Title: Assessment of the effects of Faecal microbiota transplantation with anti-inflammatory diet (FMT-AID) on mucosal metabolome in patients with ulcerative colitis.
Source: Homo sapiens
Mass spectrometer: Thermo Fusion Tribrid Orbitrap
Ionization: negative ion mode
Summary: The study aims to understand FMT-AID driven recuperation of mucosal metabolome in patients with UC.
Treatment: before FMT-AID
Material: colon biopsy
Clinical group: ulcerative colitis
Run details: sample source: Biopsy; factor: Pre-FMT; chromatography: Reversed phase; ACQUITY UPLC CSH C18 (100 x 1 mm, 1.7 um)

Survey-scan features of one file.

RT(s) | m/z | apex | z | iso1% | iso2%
673 | 453.2623 | 6.1e4 | - | - | -
673 | 469.2564 | 3.2e4 | - | - | -
673 | 353.2159 | 2.6e4 | - | - | -
673 | 440.2232 | 2.2e4 | - | - | -
673 | 429.1798 | 2.0e4 | - | - | -
673 | 314.1679 | 1.8e4 | - | - | -
673 | 518.3614 | 1.8e4 | - | - | -
673 | 381.3376 | 1.8e4 | - | - | -
673 | 325.1754 | 1.5e4 | - | - | -
673 | 484.2761 | 1.4e4 | - | - | -
673 | 494.3625 | 1.4e4 | - | - | -
673 | 311.1795 | 1.4e4 | - | - | -
673 | 492.3461 | 1.4e4 | - | - | -
673 | 373.2056 | 1.4e4 | - | - | -
673 | 180.0302 | 1.1e4 | - | - | -
673 | 403.2622 | 9.8e3 | - | - | -
673 | 812.5463 | 9.2e3 | - | - | -
675 | 634.3342 | 6.6e4 | 1 | 30 | -
675 | 478.3286 | 4.7e4 | 1 | 19 | -
675 | 451.2831 | 3.8e4 | - | - | -
675 | 493.2930 | 3.4e4 | 1 | 31 | -
675 | 717.4103 | 3.2e4 | 1 | 46 | -
675 | 741.4337 | 3.0e4 | - | - | -
675 | 299.2017 | 2.7e4 | - | - | -
675 | 319.2279 | 2.6e4 | - | - | -
675 | 596.2975 | 2.2e4 | - | - | -
675 | 508.2762 | 1.3e4 | - | - | -
675 | 742.5400 | 1.2e4 | - | - | -
675 | 491.2776 | 1.2e4 | - | - | -
675 | 135.0297 | 1.1e4 | - | - | -
675 | 523.3043 | 1.1e4 | - | - | -
675 | 116.9309 | 1.0e4 | - | - | -
675 | 771.5194 | 1.0e4 | - | - | -
677 | 448.2834 | 6.2e4 | - | - | -
677 | 77.2697 | 6.1e4 | - | - | -
677 | 425.2310 | 1.4e4 | - | - | -
678 | 731.4050 | 7.5e4 | 1 | 50 | 28
678 | 119.5731 | 2.5e4 | - | - | -
678 | 758.4241 | 1.5e4 | - | - | -
678 | 557.4578 | 1.0e4 | - | - | -
678 | 194.0458 | 9.5e3 | - | - | -
680 | 578.2193 | 6.0e4 | 1 | 33 | -
680 | 608.2521 | 4.1e4 | - | - | -
680 | 433.2725 | 3.4e4 | - | - | -
680 | 283.1375 | 1.0e4 | - | - | -
682 | 431.1896 | 6.2e4 | 1 | 25 | -
682 | 361.2153 | 5.1e4 | - | - | -
682 | 614.2690 | 4.1e4 | - | - | -
682 | 363.2123 | 1.8e4 | - | - | -
682 | 454.2659 | 1.5e4 | - | - | -
682 | 136.8915 | 1.3e4 | - | - | -
682 | 765.5674 | 1.1e4 | - | - | -
682 | 556.3311 | 1.0e4 | - | - | -
684 | 616.3622 | 5.4e4 | - | - | -
684 | 100.9353 | 2.0e4 | - | - | -
684 | 542.3243 | 1.7e4 | - | - | -
684 | 115.9069 | 1.7e4 | - | - | -
684 | 409.2055 | 1.0e4 | - | - | -
684 | 72.9929 | 8.8e3 | - | - | -
686 | 624.3521 | 5.4e4 | 1 | 40 | -
686 | 344.2808 | 3.1e4 | - | - | -
686 | 100.9258 | 1.9e4 | - | - | -
687 | 572.2584 | 4.4e4 | - | - | -
687 | 437.2677 | 3.7e4 | - | - | -
687 | 109.0705 | 2.3e4 | - | - | -
687 | 437.3042 | 2.2e4 | - | - | -
687 | 804.4165 | 1.4e4 | - | - | -
687 | 494.2416 | 1.1e4 | - | - | -
689 | 409.2727 | 8.4e4 | - | - | -
689 | 566.2414 | 6.4e4 | 1 | 23 | -
689 | 486.2990 | 5.6e4 | 1 | 27 | -
689 | 327.1270 | 5.1e4 | - | - | -
689 | 436.3873 | 3.2e4 | - | - | -
689 | 414.1356 | 2.1e4 | - | - | -
689 | 227.2017 | 1.7e4 | - | - | -
689 | 436.2557 | 1.7e4 | - | - | -
689 | 634.2289 | 1.4e4 | - | - | -
689 | 401.2461 | 8.7e3 | - | - | -
691 | 468.3096 | 8.1e4 | - | - | -
691 | 436.3799 | 3.9e4 | - | - | -
691 | 534.2813 | 2.9e4 | - | - | -
691 | 400.3433 | 1.7e4 | - | - | -
691 | 390.3146 | 1.3e4 | - | - | -
693 | 429.1953 | 4.9e4 | - | - | -
693 | 478.3300 | 2.3e4 | - | - | -
693 | 496.2829 | 1.3e4 | - | - | -
693 | 480.2507 | 1.1e4 | - | - | -
694 | 483.2728 | 5.7e4 | - | - | -
694 | 118.9266 | 3.2e4 | - | - | -
694 | 572.2950 | 2.9e4 | - | - | -
694 | 277.2175 | 2.3e4 | - | - | -
694 | 787.5335 | 2.0e4 | - | - | -
694 | 523.2873 | 1.9e4 | - | - | -
694 | 435.2880 | 1.7e4 | - | - | -
694 | 516.3458 | 1.5e4 | - | - | -
694 | 596.3939 | 1.5e4 | - | - | -
694 | 886.5549 | 1.4e4 | - | - | -
694 | 682.5914 | 1.4e4 | - | - | -
694 | 811.5334 | 1.3e4 | - | - | -
694 | 145.0869 | 1.3e4 | - | - | -
694 | 112.9989 | 1.2e4 | - | - | -
694 | 381.2318 | 1.1e4 | - | - | -
694 | 138.0195 | 1.1e4 | - | - | -
694 | 232.9319 | 9.8e3 | - | - | -
694 | 156.0665 | 9.1e3 | - | - | -
696 | 391.2257 | 5.8e4 | 1 | 23 | -
696 | 830.5926 | 4.6e4 | - | - | -
696 | 508.3410 | 4.3e4 | 1 | 30 | -
696 | 391.2888 | 3.0e4 | - | - | -
696 | 506.2867 | 2.9e4 | - | - | -
696 | 692.6205 | 2.6e4 | 1 | 56 | -
696 | 100.9257 | 1.9e4 | - | - | -
696 | 392.2082 | 1.8e4 | - | - | -
696 | 379.2688 | 1.7e4 | - | - | -
696 | 375.2307 | 1.5e4 | - | - | -
696 | 117.9361 | 1.5e4 | - | - | -
696 | 549.2887 | 1.4e4 | - | - | -
696 | 462.2692 | 1.4e4 | - | - | -
696 | 812.5470 | 1.3e4 | - | - | -
696 | 291.1640 | 1.1e4 | - | - | -
696 | 835.5350 | 1.1e4 | - | - | -
696 | 836.5453 | 1.1e4 | - | - | -
696 | 861.5508 | 1.0e4 | - | - | -
696 | 377.2099 | 9.9e3 | - | - | -
696 | 769.5033 | 9.7e3 | - | - | -
696 | 109.0293 | 9.5e3 | - | - | -
696 | 311.1581 | 9.1e3 | - | - | -
698 | 91.0132 | 3.4e4 | - | - | -
698 | 550.3515 | 3.1e4 | - | - | -
698 | 481.2641 | 2.5e4 | - | - | -
698 | 148.9389 | 2.0e4 | - | - | -
698 | 417.2414 | 1.7e4 | - | - | -
698 | 832.6089 | 1.5e4 | - | - | -
698 | 155.0016 | 1.5e4 | - | - | -
698 | 487.2736 | 1.3e4 | - | - | -
698 | 465.2318 | 1.3e4 | - | - | -
698 | 612.3522 | 1.2e4 | - | - | -
698 | 540.3451 | 1.2e4 | - | - | -
698 | 325.2488 | 1.1e4 | - | - | -
698 | 657.3320 | 1.1e4 | - | - | -
700 | 562.2245 | 5.9e4 | - | - | -
700 | 297.2436 | 5.1e4 | 1 | 22 | -
700 | 429.2860 | 4.8e4 | - | - | -
700 | 598.2742 | 3.6e4 | - | - | -
700 | 580.3620 | 2.5e4 | - | - | -
700 | 370.2965 | 2.5e4 | - | - | -
700 | 355.1952 | 1.7e4 | - | - | -
700 | 101.9413 | 1.2e4 | - | - | -
700 | 479.2839 | 1.0e4 | - | - | -
702 | 592.2572 | 7.0e4 | 1 | 26 | -
702 | 467.2778 | 6.5e4 | 1 | 26 | -
702 | 443.2477 | 3.4e4 | - | - | -
702 | 660.2448 | 2.6e4 | - | - | -
702 | 421.3089 | 1.7e4 | - | - | -
702 | 369.1742 | 1.5e4 | - | - | -
702 | 509.2584 | 1.2e4 | - | - | -
702 | 834.5306 | 1.0e4 | - | - | -
702 | 539.3216 | 9.7e3 | - | - | -
702 | 360.1935 | 9.2e3 | - | - | -
703 | 492.3097 | 8.5e4 | 1 | 26 | -
703 | 541.3207 | 5.6e4 | - | - | -
703 | 527.3052 | 3.9e4 | - | - | -
703 | 548.2973 | 3.6e4 | - | - | -
703 | 100.9349 | 3.1e4 | - | - | -
703 | 494.3253 | 2.8e4 | - | - | -
703 | 597.3051 | 2.6e4 | - | - | -
703 | 130.9462 | 2.5e4 | - | - | -
703 | 462.3146 | 2.0e4 | - | - | -
703 | 401.1481 | 1.9e4 | - | - | -
703 | 115.9070 | 1.8e4 | - | - | -
703 | 130.9277 | 1.8e4 | - | - | -
703 | 521.2586 | 1.5e4 | - | - | -
703 | 610.2681 | 1.2e4 | - | - | -
703 | 174.9599 | 1.1e4 | - | - | -
703 | 495.3155 | 1.1e4 | - | - | -
703 | 527.3414 | 9.4e3 | - | - | -
705 | 173.5385 | 6.0e4 | - | - | -
705 | 353.1427 | 4.7e4 | - | - | -
705 | 412.1924 | 4.2e4 | - | - | -
705 | 267.1439 | 2.4e4 | - | - | -
705 | 397.2266 | 1.6e4 | - | - | -
705 | 134.9217 | 1.5e4 | - | - | -
705 | 312.9729 | 1.4e4 | - | - | -
705 | 719.2745 | 1.2e4 | - | - | -
705 | 620.2926 | 1.2e4 | - | - | -
705 | 183.0299 | 1.2e4 | - | - | -
705 | 289.1481 | 1.1e4 | - | - | -
705 | 710.3505 | 9.7e3 | - | - | -
707 | 209.0948 | 7.9e4 | - | - | -
707 | 327.1639 | 2.4e4 | - | - | -
707 | 253.2174 | 2.3e4 | - | - | -
707 | 325.1482 | 1.6e4 | - | - | -
707 | 325.1958 | 1.4e4 | - | - | -
707 | 186.0771 | 1.0e4 | - | - | -
707 | 470.1978 | 9.5e3 | - | - | -
709 | 130.9469 | 2.2e4 | - | - | -
709 | 245.0490 | 2.1e4 | - | - | -
709 | 176.9521 | 2.0e4 | - | - | -
709 | 303.1354 | 1.9e4 | - | - | -
709 | 174.9605 | 1.8e4 | - | - | -
